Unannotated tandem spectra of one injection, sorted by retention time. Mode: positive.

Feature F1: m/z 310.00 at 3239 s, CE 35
(169.99, 383)
(229.80, 314)
(251.86, 667)
(273.99, 425)
(289.89, 314)
(292.71, 999)
(297.24, 651)
(299.80, 152)

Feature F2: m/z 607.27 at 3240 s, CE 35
(606.87, 999)

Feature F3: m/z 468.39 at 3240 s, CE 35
(282.79, 118)
(450.67, 999)
(451.74, 73)
(468.77, 236)

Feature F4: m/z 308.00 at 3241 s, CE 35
(159.00, 766)
(171.06, 139)
(235.95, 360)
(248.75, 434)
(290.81, 999)

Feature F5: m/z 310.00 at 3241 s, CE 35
(197.88, 33)
(265.86, 142)
(278.89, 113)
(281.85, 321)
(290.81, 312)
(291.78, 999)
(292.71, 184)
(297.71, 145)

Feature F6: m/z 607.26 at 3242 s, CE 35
(606.92, 999)

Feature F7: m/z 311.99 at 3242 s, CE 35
(253.88, 96)
(257.82, 160)
(276.01, 83)
(282.75, 270)
(293.72, 999)
(294.73, 574)

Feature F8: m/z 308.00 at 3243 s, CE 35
(261.99, 75)
(290.79, 999)

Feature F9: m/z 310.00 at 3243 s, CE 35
(212.87, 442)
(250.81, 145)
(268.82, 405)
(282.92, 474)
(291.76, 999)
(292.84, 305)

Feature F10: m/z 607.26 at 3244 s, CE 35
(606.93, 999)

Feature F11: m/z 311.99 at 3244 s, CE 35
(196.96, 1)
(208.98, 1)
(253.73, 1)
(265.10, 1)
(265.99, 1)
(267.86, 1)
(291.01, 1)
(297.22, 1)
(311.60, 999)

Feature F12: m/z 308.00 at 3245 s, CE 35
(139.85, 116)
(236.24, 203)
(262.90, 109)
(266.89, 455)
(279.95, 94)
(290.96, 510)
(306.05, 999)

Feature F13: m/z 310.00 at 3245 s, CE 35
(263.91, 283)
(268.73, 999)
(278.71, 658)
(281.84, 495)

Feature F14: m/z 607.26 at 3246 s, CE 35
(606.88, 999)

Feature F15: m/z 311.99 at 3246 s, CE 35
(253.82, 905)
(266.03, 631)
(266.84, 357)
(267.71, 600)
(280.74, 344)
(291.18, 571)
(294.71, 999)
(302.73, 257)

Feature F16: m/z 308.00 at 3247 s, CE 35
(122.88, 159)
(179.80, 267)
(261.85, 246)
(279.78, 999)
(280.78, 237)
(289.85, 609)
(290.86, 246)
(299.31, 116)

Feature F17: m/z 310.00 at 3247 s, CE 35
(208.05, 100)
(221.99, 52)
(233.73, 32)
(289.07, 68)
(289.96, 60)
(291.91, 999)
(292.84, 196)
(300.31, 127)

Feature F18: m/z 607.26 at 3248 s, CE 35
(606.85, 999)

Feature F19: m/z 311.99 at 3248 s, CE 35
(141.86, 121)
(282.03, 267)
(293.75, 721)
(294.75, 999)
(300.05, 382)

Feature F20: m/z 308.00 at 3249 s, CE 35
(278.75, 132)
(279.76, 471)
(288.81, 72)
(289.78, 999)
(290.86, 612)

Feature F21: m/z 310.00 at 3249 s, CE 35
(151.91, 123)
(223.99, 110)
(249.76, 55)
(250.79, 495)
(282.76, 377)
(283.72, 120)
(291.05, 195)
(291.72, 999)
(292.83, 303)
(298.17, 292)
(307.71, 109)

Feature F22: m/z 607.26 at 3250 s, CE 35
(606.91, 999)

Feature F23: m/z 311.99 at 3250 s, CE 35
(173.86, 272)
(194.83, 504)
(253.88, 161)
(271.74, 157)
(291.29, 376)
(293.21, 999)
(294.03, 742)
(294.89, 475)

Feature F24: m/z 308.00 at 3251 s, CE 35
(259.01, 1)
(271.71, 1)
(272.96, 1)
(287.06, 1)
(291.06, 1)
(307.62, 999)

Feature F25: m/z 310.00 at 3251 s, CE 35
(258.85, 189)
(263.89, 247)
(264.70, 180)
(268.73, 598)
(281.88, 454)
(283.74, 377)
(286.10, 238)
(289.92, 389)
(290.99, 214)
(291.78, 999)
(292.82, 221)

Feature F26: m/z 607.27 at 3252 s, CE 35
(606.87, 999)

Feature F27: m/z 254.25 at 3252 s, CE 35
(253.78, 999)
(254.68, 29)

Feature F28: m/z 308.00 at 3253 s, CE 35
(259.05, 147)
(272.22, 296)
(279.80, 395)
(289.93, 999)
(297.98, 335)

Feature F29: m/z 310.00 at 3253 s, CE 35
(267.79, 455)
(287.78, 143)
(289.77, 108)
(291.78, 999)
(293.08, 707)

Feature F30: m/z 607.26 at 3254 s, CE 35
(606.91, 999)

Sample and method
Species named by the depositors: Solanum lycopersicum
MS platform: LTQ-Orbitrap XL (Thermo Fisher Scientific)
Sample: organism: Solanum lycopersicum; dev stage: stage 1 fruit; ecotype: Micro-Tom; cultivar: Micro-Tom; tissue: fruit
Study: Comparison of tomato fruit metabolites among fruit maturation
